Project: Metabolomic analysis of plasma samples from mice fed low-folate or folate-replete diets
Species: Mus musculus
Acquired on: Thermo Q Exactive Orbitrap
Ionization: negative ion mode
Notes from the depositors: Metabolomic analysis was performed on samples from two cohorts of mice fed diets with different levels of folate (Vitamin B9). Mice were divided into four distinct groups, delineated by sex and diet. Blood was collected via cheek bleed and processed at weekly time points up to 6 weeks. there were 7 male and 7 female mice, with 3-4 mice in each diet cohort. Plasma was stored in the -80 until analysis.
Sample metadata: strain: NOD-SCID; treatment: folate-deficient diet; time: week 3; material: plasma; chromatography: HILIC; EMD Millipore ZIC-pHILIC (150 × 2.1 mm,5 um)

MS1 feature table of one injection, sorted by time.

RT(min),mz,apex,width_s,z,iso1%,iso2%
9.31,242.052,6.9e4,19,-,-,-
9.31,524.201,6.1e4,7,-,-,-
9.31,649.218,5.9e4,6,-,-,-
9.31,112.052,5.3e4,5,-,-,-
9.31,213.077,4.8e4,64,-,-,-
9.31,843.565,4.4e4,57,-,-,-
9.31,460.026,3.7e4,8,-,-,-
9.33,321.081,3.3e5,16,-,-,-
9.33,286.061,2.6e5,10,-,-,-
9.33,181.029,2.6e5,16,-,-,-
9.33,432.130,2.5e5,8,-,-,-
9.33,125.036,1.9e5,14,-,-,-
9.33,145.108,1.6e5,10,-,-,-
9.33,145.014,1.2e5,8,-,-,-
9.33,244.083,6.1e4,19,-,-,-
9.33,95.976,6.0e4,8,-,-,-
9.33,281.028,5.4e4,8,-,-,-
9.33,508.004,4.8e4,9,-,-,-
9.33,142.999,4.4e4,8,-,-,-
9.33,301.059,3.5e4,7,-,-,-
9.35,225.796,2.8e5,73,-,-,-
9.35,460.110,2.5e5,7,-,-,-
9.35,188.104,9.6e4,9,-,-,-
9.35,123.970,8.9e4,8,-,-,-
9.35,438.116,8.5e4,7,-,-,-
9.35,183.018,8.3e4,14,-,-,-
9.35,458.126,7.0e4,7,-,-,-
9.35,871.596,7.0e4,112,1,84,-
9.35,476.084,4.3e4,6,-,-,-
9.35,763.565,3.1e4,8,-,-,-
9.37,202.073,2.9e5,10,-,-,-
9.37,308.033,1.2e5,7,-,-,-
9.37,607.108,8.3e4,7,-,-,-
9.37,529.159,7.1e4,17,-,-,-
9.37,241.012,5.1e4,12,-,-,-
9.37,436.114,5.0e4,6,-,-,-
9.37,454.093,4.1e4,5,-,-,-
9.37,170.083,3.4e4,13,-,-,-
9.37,308.024,3.4e4,7,-,-,-
9.39,418.002,2.5e5,14,-,-,-
9.39,439.056,2.4e5,8,-,-,-
9.39,163.025,2.2e5,18,-,-,-
9.39,286.978,1.8e5,16,-,-,-
9.39,492.121,9.3e4,8,-,-,-
9.39,314.041,8.4e4,9,-,-,-
9.39,417.062,7.7e4,8,-,-,-
9.39,408.045,7.6e4,14,-,-,-
9.39,270.077,6.1e4,9,-,-,-
9.39,634.178,5.4e4,7,-,-,-
9.39,377.003,4.9e4,9,-,-,-
9.39,586.053,4.9e4,6,-,-,-
9.39,259.013,4.5e4,10,-,-,-
9.39,866.560,4.4e4,51,-,-,-
9.39,845.580,4.1e4,67,-,-,-
9.39,509.162,3.9e4,7,-,-,-
9.39,299.025,3.3e4,26,-,-,-
9.40,227.794,8.9e4,51,-,-,-
9.40,482.092,8.0e4,19,-,-,-
9.40,218.067,7.0e4,13,-,-,-
9.40,469.123,5.7e4,8,-,-,-
9.40,396.020,5.5e4,12,-,-,-
9.40,205.160,5.3e4,65,-,-,-
9.40,211.098,4.5e4,83,-,-,-
9.40,434.125,4.5e4,7,-,-,-
9.40,629.093,4.4e4,15,-,-,-
9.40,227.093,4.1e4,84,-,-,-
9.40,154.088,3.4e4,47,-,-,-
9.40,298.047,3.3e4,27,-,-,-
9.42,221.801,3.4e5,69,-,-,-
9.42,486.023,1.4e5,14,-,-,-
9.42,396.007,9.3e4,14,-,-,-
9.42,479.924,8.4e4,12,-,-,-
9.42,132.050,8.2e4,15,-,-,-
9.42,654.176,5.1e4,8,-,-,-
9.42,299.098,5.0e4,34,-,-,-
9.42,164.072,3.9e4,65,-,-,-
9.42,489.184,3.3e4,7,-,-,-
9.44,521.034,2.2e5,10,-,-,-
9.44,127.898,1.9e5,78,-,-,-
9.44,543.017,1.5e5,11,-,-,-
9.44,124.015,9.0e4,13,-,-,-
9.44,565.000,8.0e4,13,-,-,-
9.44,336.142,5.5e4,14,-,-,-
9.44,793.048,4.9e4,11,-,-,-
9.44,95.025,4.2e4,26,-,-,-
9.44,896.083,3.8e4,6,-,-,-
9.44,738.137,3.7e4,8,-,-,-
9.44,141.092,3.6e4,90,-,-,-
9.44,523.030,3.6e4,9,-,-,-
9.44,280.237,3.5e4,61,-,-,-
9.46,216.831,1.0e5,100,-,-,-
9.46,404.105,9.8e4,13,-,-,-
9.46,311.110,9.5e4,16,-,-,-
9.46,613.124,9.1e4,12,-,-,-
9.46,624.069,8.3e4,8,-,-,-
9.46,591.140,8.2e4,9,-,-,-
9.46,127.007,6.2e4,17,-,-,-
9.46,749.086,6.0e4,7,-,-,-
9.46,648.077,5.9e4,9,-,-,-
9.46,259.058,4.9e4,10,-,-,-
